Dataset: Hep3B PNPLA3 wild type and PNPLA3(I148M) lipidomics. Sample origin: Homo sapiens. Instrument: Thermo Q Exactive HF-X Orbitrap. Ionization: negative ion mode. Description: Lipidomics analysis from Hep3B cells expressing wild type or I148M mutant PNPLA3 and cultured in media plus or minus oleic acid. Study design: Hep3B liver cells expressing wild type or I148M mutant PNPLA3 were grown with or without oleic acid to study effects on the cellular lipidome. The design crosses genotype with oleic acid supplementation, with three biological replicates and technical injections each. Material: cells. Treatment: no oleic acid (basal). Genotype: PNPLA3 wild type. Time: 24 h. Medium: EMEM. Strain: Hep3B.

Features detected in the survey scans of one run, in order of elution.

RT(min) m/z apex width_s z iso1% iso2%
8.91 956.4980 1.2e5 10 - - -
8.91 760.5145 9.9e4 15 - - -
8.91 756.5186 7.5e4 12 - - -
8.91 895.5487 5.7e4 6 - - -
8.91 218.8775 5.6e4 57 - - -
8.91 949.5112 5.5e4 12 - - -
8.91 991.4830 4.7e4 5 - - -
8.91 271.2278 4.7e4 14 - - -
8.91 882.4734 4.7e4 6 - - -
8.91 796.6347 4.6e4 5 - - -
8.92 787.5222 2.9e5 11 1 56 21
8.92 620.4505 2.5e5 8 1 56 -
8.92 843.5032 2.1e5 6 1 50 -
8.92 922.5613 1.5e5 10 1 57 -
8.92 1257.7312 1.2e5 5 1 63 -
8.92 552.4631 1.1e5 6 1 33 -
8.92 212.8814 4.6e4 21 - - -
8.92 781.5236 3.8e4 5 - - -
8.92 711.4800 3.7e4 5 - - -
8.94 858.5230 1.0e5 5 - - -
8.94 766.5238 8.3e4 15 1 37 -
8.94 250.9645 6.4e4 18 - - -
8.94 814.4927 4.6e4 13 - - -
8.95 956.5624 2.0e5 7 1 57 -
8.95 796.5908 1.0e5 33 - - -
8.95 1066.6538 7.9e4 6 1 74 -
8.95 359.0708 6.0e4 51 - - -
9.00 718.5744 9.7e4 9 - - -
9.00 758.5418 6.1e4 6 - - -
9.00 720.4854 4.7e4 10 - - -
9.00 520.9096 4.4e4 5 - - -
9.00 269.2123 4.1e4 7 - - -
9.03 834.5080 1.0e5 6 1 57 -
9.03 348.9538 4.6e4 12 - - -
9.05 813.4929 7.3e4 16 - - -
9.05 815.5624 4.2e4 10 - - -
9.06 806.4981 2.1e5 11 1 58 -
9.08 730.4671 6.4e4 17 - - -
9.08 210.9687 4.4e4 12 - - -
9.08 728.6035 4.0e4 9 - - -
